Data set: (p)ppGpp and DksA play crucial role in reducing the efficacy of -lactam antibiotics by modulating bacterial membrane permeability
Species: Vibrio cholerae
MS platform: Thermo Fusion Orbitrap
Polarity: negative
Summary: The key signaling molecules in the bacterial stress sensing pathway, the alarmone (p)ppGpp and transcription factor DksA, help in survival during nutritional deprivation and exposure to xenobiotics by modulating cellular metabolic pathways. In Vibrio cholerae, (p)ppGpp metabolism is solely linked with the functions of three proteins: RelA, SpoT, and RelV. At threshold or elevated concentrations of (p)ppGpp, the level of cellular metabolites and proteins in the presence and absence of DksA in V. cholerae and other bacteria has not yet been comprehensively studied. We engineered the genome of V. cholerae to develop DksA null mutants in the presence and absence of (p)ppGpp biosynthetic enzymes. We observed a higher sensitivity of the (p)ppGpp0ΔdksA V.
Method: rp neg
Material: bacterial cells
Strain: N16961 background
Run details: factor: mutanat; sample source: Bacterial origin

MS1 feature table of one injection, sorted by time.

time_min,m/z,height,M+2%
9.56,489.0351,1.4e4,-
9.56,527.0511,1.4e4,-
9.59,503.0144,2.9e4,-
9.59,450.9824,2.5e4,-
9.59,387.0061,2.5e4,-
9.59,438.9825,2.3e4,-
9.59,543.0263,2.2e4,-
9.59,459.0072,2.1e4,-
9.59,568.9866,2.1e4,-
9.59,461.0228,1.7e4,-
9.59,162.8390,1.7e4,-
9.59,433.0278,1.5e4,-
9.62,356.9793,3.7e4,-
9.62,488.9983,2.9e4,-
9.62,565.0478,2.8e4,-
9.62,439.0012,2.7e4,-
9.62,511.0199,2.6e4,-
9.62,444.9916,2.6e4,-
9.62,442.9953,2.5e4,-
9.62,545.0415,2.3e4,-
9.62,320.9779,1.9e4,-
9.62,523.0194,1.8e4,-
9.62,517.0299,1.8e4,-
9.62,643.0395,1.8e4,-
9.62,159.9792,1.6e4,-
9.62,593.0426,1.4e4,-
9.65,563.0322,3.7e4,-
9.65,508.9857,3.6e4,-
9.65,493.0101,3.4e4,-
9.65,531.0260,3.4e4,-
9.65,511.0007,3.3e4,-
9.65,632.9991,3.1e4,-
9.65,629.0241,2.9e4,-
9.65,518.9897,2.9e4,-
9.65,427.0010,2.8e4,-
9.65,348.9903,2.8e4,-
9.65,553.0112,2.7e4,-
9.65,525.0163,2.7e4,-
9.65,413.0045,2.6e4,-
9.65,645.0357,2.6e4,-
9.65,661.0304,2.5e4,-
9.65,595.0020,2.5e4,-
9.65,697.0116,2.4e4,-
9.65,611.0332,2.4e4,-
9.65,597.0542,2.4e4,-
9.65,593.0236,2.3e4,-
9.65,476.9794,2.3e4,-
9.65,491.0136,2.2e4,-
9.65,675.0455,2.1e4,-
9.65,507.0260,2.1e4,-
9.65,627.0081,2.1e4,-
9.65,559.0206,2.0e4,-
9.65,567.0269,2.0e4,-
9.65,612.9931,1.8e4,-
9.65,663.0087,1.8e4,-
9.65,641.0236,1.8e4,-
9.65,661.0665,1.8e4,-
9.65,493.0293,1.8e4,-
9.65,729.0178,1.6e4,-
9.65,691.0212,1.6e4,-
9.65,483.0257,1.5e4,-
9.65,682.9965,1.4e4,-
9.65,657.0359,1.4e4,-
9.68,615.0449,3.8e4,-
9.68,583.0021,3.7e4,-
9.68,416.9965,3.6e4,-
9.68,597.0177,3.5e4,-
9.68,665.0415,3.5e4,-
9.68,529.0106,3.4e4,-
9.68,679.0209,3.0e4,-
9.68,497.0042,3.0e4,-
9.68,482.9887,3.0e4,-
9.68,404.9965,3.0e4,-
9.68,665.0053,2.9e4,-
9.68,414.9817,2.7e4,-
9.68,412.9854,2.6e4,-
9.68,595.0385,2.6e4,-
9.68,495.0075,2.5e4,-
9.68,478.9942,2.5e4,-
9.68,611.0140,2.5e4,-
9.68,527.0140,2.4e4,-
9.68,425.0046,2.3e4,-
9.68,644.9996,1.8e4,-
9.68,677.0052,1.7e4,-
9.68,536.9807,1.5e4,-
9.68,94.9948,1.3e4,-
9.71,457.0094,3.0e4,-
9.71,697.0480,3.0e4,-
9.71,521.0049,2.8e4,-
9.71,430.9952,2.6e4,-
9.71,509.0042,2.6e4,-
9.71,538.9955,2.5e4,-
9.71,526.9950,2.4e4,-
9.71,451.0184,2.4e4,-
9.71,679.0566,2.3e4,-
9.71,501.0163,2.3e4,-
9.71,693.0367,2.3e4,-
9.71,446.9879,2.2e4,-
9.71,643.0202,2.1e4,-
9.71,661.0109,1.9e4,-
9.71,667.0209,1.8e4,-
9.71,553.0285,1.7e4,-
9.71,539.0325,1.7e4,-
9.71,542.9889,1.6e4,-
9.71,659.0513,1.6e4,-
9.71,460.9858,1.6e4,-
9.71,402.9807,1.6e4,-
9.71,474.9819,1.6e4,-
9.71,549.0363,1.6e4,-
9.71,471.0249,1.6e4,-
9.74,683.0325,3.8e4,-
9.74,631.0200,3.6e4,-
9.74,701.0231,3.5e4,-
9.74,469.0092,3.5e4,-
9.74,514.9951,3.3e4,-
9.74,613.0293,3.3e4,-
9.74,550.9957,3.2e4,-
9.74,647.0147,3.1e4,-
9.74,475.0001,3.0e4,-
9.74,600.9927,3.0e4,-
9.74,596.9982,2.9e4,-
9.74,533.0224,2.8e4,-
9.74,715.0388,2.8e4,-
9.74,577.0113,2.7e4,-
9.74,558.9827,2.7e4,-
9.74,647.0507,2.6e4,-
9.74,532.9860,2.6e4,-
9.74,733.0295,2.5e4,-
9.74,431.0123,2.4e4,-
9.74,571.0018,2.4e4,-
9.74,535.0205,2.4e4,-
9.74,695.0327,2.4e4,-
9.74,562.9955,2.4e4,-
9.74,711.0274,2.3e4,-
9.74,659.0145,2.2e4,-
9.74,713.0233,2.2e4,-
9.74,625.0294,2.1e4,-
9.74,617.0239,2.1e4,-
9.74,627.0448,2.1e4,-
9.74,653.0052,2.1e4,-
9.74,609.0176,2.1e4,-
9.74,599.0333,2.0e4,-
9.74,515.0313,1.8e4,-
9.74,580.9872,1.8e4,-
9.74,623.0136,1.7e4,-
9.74,579.0633,1.7e4,-
9.74,509.0237,1.7e4,-
9.74,673.0302,1.5e4,-
9.74,643.0019,1.4e4,-
9.77,579.0076,3.5e4,-
9.77,687.0077,3.4e4,-
9.77,552.9920,3.1e4,-
9.77,663.0263,3.1e4,-
9.77,449.0029,3.0e4,-
9.77,353.2158,3.0e4,-
9.77,434.9873,2.8e4,-
9.77,489.0159,2.7e4,-
9.77,545.0048,2.6e4,-
9.77,422.9875,2.4e4,-
9.77,585.0177,2.3e4,-
9.77,481.0118,2.2e4,-
9.77,629.0047,2.1e4,-
9.77,557.0235,2.0e4,-
9.77,672.9922,2.0e4,-
9.77,629.0600,1.9e4,-
9.77,573.0173,1.9e4,-
9.77,398.9873,1.9e4,-
9.77,603.0449,1.9e4,-
9.77,575.0327,1.9e4,-
9.77,577.0475,1.8e4,-
9.77,751.0201,1.6e4,-
9.77,824.4680,1.6e4,-
9.77,727.0390,1.6e4,-
9.77,459.3270,1.5e4,-
9.77,615.0263,1.4e4,-
9.77,641.0048,1.3e4,-
9.80,590.9888,3.4e4,-
9.80,487.0001,3.4e4,-
9.80,466.9938,3.1e4,-
9.80,541.0106,2.5e4,-
9.80,559.0015,2.4e4,-
9.80,499.0025,2.4e4,-
9.80,521.0229,1.8e4,-
9.80,667.0015,1.8e4,-
9.80,614.9891,1.8e4,-
9.80,625.0112,1.8e4,-
9.80,525.0353,1.6e4,-
9.80,462.9824,1.6e4,-
9.80,547.0374,1.4e4,-
9.83,410.9878,3.1e4,-
9.83,531.0081,3.0e4,-
9.83,506.9891,2.6e4,-
9.83,681.0168,2.6e4,-
9.83,513.0176,2.5e4,-
9.83,560.9981,2.5e4,-
9.83,603.0084,2.5e4,-
9.83,476.9978,2.3e4,-
9.83,523.3044,2.3e4,-
9.83,565.0281,1.8e4,-
9.83,620.9983,1.7e4,-
9.83,631.0027,1.7e4,-
9.83,555.0262,1.4e4,-
9.86,249.1531,3.7e4,-
9.86,561.0169,3.3e4,-
9.86,649.0107,3.1e4,-
9.86,507.0068,3.1e4,-
9.86,520.9856,2.8e4,-
9.86,519.0072,2.7e4,-
9.86,557.0044,2.5e4,-
9.86,575.0145,2.3e4,-
9.86,589.0296,2.2e4,-
9.86,516.9929,2.2e4,-
9.86,539.0137,2.2e4,-
9.86,719.0138,2.2e4,-
9.86,607.0203,2.2e4,-
9.86,494.9885,2.2e4,-
9.86,545.0238,2.1e4,-
9.86,635.0146,2.1e4,-
9.86,588.9921,2.1e4,-
9.86,613.0121,1.9e4,-
9.86,593.0052,1.9e4,-
9.86,591.0265,1.9e4,-
9.86,544.9858,1.8e4,-
9.86,618.9842,1.8e4,-
9.86,571.0387,1.7e4,-
9.86,591.0084,1.7e4,-
9.86,640.9862,1.7e4,-
9.86,657.0175,1.7e4,-
9.86,496.9850,1.7e4,-
9.86,495.0269,1.6e4,-
9.86,699.0076,1.6e4,-
9.86,693.0171,1.5e4,-
9.86,691.4559,1.5e4,-
9.86,526.9765,1.5e4,-
9.86,679.0009,1.3e4,-
9.89,551.0130,3.3e4,-
9.89,564.9920,2.8e4,-
9.89,543.0075,2.7e4,-
9.89,504.9913,2.7e4,-
9.89,677.0420,2.5e4,-
9.89,512.9983,2.5e4,-
9.89,528.9916,2.5e4,-
9.89,358.9748,2.4e4,-
9.89,571.0193,2.1e4,-
9.89,634.9948,2.1e4,-
9.89,576.9923,2.0e4,-
9.89,488.9796,1.9e4,-
9.89,582.9829,1.8e4,-
9.89,649.0302,1.8e4,-
9.89,704.9983,1.8e4,-
9.89,570.9829,1.7e4,-
9.89,675.0265,1.6e4,-
9.89,598.9949,1.6e4,-
9.89,619.0007,1.6e4,-
9.89,603.0250,1.5e4,-
9.89,646.9955,1.5e4,-
9.89,737.0042,1.4e4,-
9.89,223.0000,1.3e4,-
9.89,597.0353,1.2e4,-
9.92,393.1719,2.7e4,-
9.92,524.9979,2.4e4,-
9.92,492.9916,2.4e4,-
9.92,583.0188,2.2e4,-
9.92,530.9893,2.0e4,-
9.92,448.9846,1.8e4,-
9.92,556.9863,1.8e4,-
9.92,546.9824,1.3e4,-
9.92,447.1437,1.1e4,-
9.95,563.0145,2.4e4,-
9.95,536.9980,2.3e4,-
9.95,602.9889,2.2e4,-
9.95,500.9795,2.1e4,-
9.95,484.9845,2.1e4,-
9.95,586.9943,1.9e4,-
9.95,174.0019,1.7e4,-
9.98,472.9844,2.7e4,-
9.98,589.0102,2.4e4,-
9.98,621.0359,1.8e4,-
9.98,671.0331,1.6e4,-
9.98,452.9779,1.6e4,-
9.98,608.9987,1.5e4,-
9.98,299.9193,1.1e4,-
10.01,569.0035,2.7e4,-
10.01,548.9985,2.7e4,-
10.01,607.0011,1.8e4,-
10.01,574.9954,1.7e4,-
10.04,277.1447,2.0e4,-
10.04,639.0066,1.7e4,-
10.04,578.9882,1.4e4,-
10.04,251.0926,1.2e4,-
10.07,718.5409,3.3e4,-
10.07,799.4864,2.2e4,-
10.07,581.0054,2.1e4,-
10.07,621.0161,1.9e4,-
10.07,566.9886,1.6e4,-
10.07,855.4625,1.5e4,-
10.07,522.9820,1.5e4,-
10.07,765.0356,1.5e4,-
10.07,769.0106,1.4e4,-
10.07,665.0228,1.1e4,-
10.07,647.0321,1.1e4,-
10.10,772.4669,3.2e4,-
10.10,777.5041,2.8e4,-
10.10,918.4709,2.4e4,-
10.10,702.5085,2.1e4,-
10.10,601.0100,2.0e4,-
10.10,639.0267,1.8e4,-
10.10,730.5398,1.5e4,-
10.10,653.0425,1.4e4,-
10.10,689.0235,1.4e4,-
10.10,986.4581,1.3e4,-
10.10,783.0263,1.3e4,-
10.10,440.9781,1.3e4,-
10.10,651.0068,1.2e4,-
10.10,141.0556,1.1e4,-
10.10,302.9873,1.1e4,-
10.13,240.9906,1.3e4,-
10.13,711.0074,1.2e4,-
10.13,707.0137,1.2e4,-
10.13,502.9751,9.9e3,-
10.16,646.4541,1.6e4,-
10.16,800.4899,9.7e3,-
10.19,759.5186,3.1e4,-
10.19,483.2730,2.7e4,-
10.19,788.4781,2.4e4,-
10.19,840.4544,1.8e4,-
10.19,662.4773,1.4e4,-
10.19,633.4504,1.2e4,-
10.19,656.9970,1.2e4,-
10.19,279.0070,1.2e4,-
10.19,624.9921,9.9e3,-
10.19,680.9982,9.7e3,-
10.22,733.5033,1.2e4,-
10.22,812.5429,1.0e4,-
10.22,218.9889,9.9e3,-
10.22,382.9949,8.6e3,-
10.31,980.6643,3.4e4,-
10.31,395.1058,1.8e4,-
10.31,469.1104,1.8e4,-
10.34,264.0032,3.1e4,-
10.34,379.1284,1.2e4,-
10.37,269.2123,1.9e4,-
10.37,70.1168,1.7e4,-
10.37,585.2901,1.2e4,-
10.39,492.2348,1.8e4,-
10.39,299.9189,6.9e3,-
10.39,274.9961,6.6e3,-
10.42,382.1306,2.8e4,-
10.42,355.1116,1.9e4,-
10.42,295.7950,1.1e4,-
10.42,386.9898,7.9e3,-
10.42,159.0662,6.3e3,-
10.42,449.0049,5.0e3,-
10.42,150.9986,4.4e3,-
10.45,501.1154,1.6e4,-
10.45,986.6528,9.6e3,-
10.45,148.9186,6.7e3,-
10.48,321.1530,1.2e4,-
10.48,437.2675,1.1e4,-
10.48,673.4831,1.0e4,-
10.48,129.9362,7.8e3,-
10.48,194.9243,7.2e3,-
10.48,324.9892,6.8e3,-
10.48,598.9950,6.6e3,-
10.48,547.0209,5.7e3,-
10.51,183.0662,3.4e4,-
10.51,313.2385,3.2e4,-
10.51,91.0141,1.1e4,-
10.51,379.0008,8.0e3,-
10.51,375.0066,7.2e3,-
10.51,420.9919,6.6e3,-
10.51,127.0147,6.0e3,-
10.51,399.0095,5.2e3,-
10.54,745.5573,3.8e4,-
10.54,483.2730,3.2e4,-
10.54,702.4721,3.1e4,-
10.54,824.4678,2.0e4,-
10.54,722.5067,1.6e4,-
10.54,776.5532,9.5e3,-
10.54,746.4530,8.5e3,-
10.54,340.9842,7.7e3,-
10.54,415.0212,7.4e3,-
10.54,468.9926,7.3e3,-
10.54,597.0177,7.2e3,-
10.54,294.9538,6.7e3,-
10.54,487.0010,6.6e3,-
10.54,143.0712,6.5e3,-
10.54,174.9987,6.5e3,-
10.54,365.0044,6.0e3,-
10.54,394.9946,6.0e3,-
10.54,229.1082,5.8e3,-
10.54,731.4876,5.5e3,-
10.54,521.0049,5.4e3,-
10.57,840.4801,2.0e4,-
10.57,785.4589,1.8e4,-
10.57,598.5168,1.4e4,-
10.57,733.5035,1.4e4,-
10.57,751.4882,1.0e4,-
10.57,451.0386,9.4e3,-
10.57,517.0105,8.6e3,-
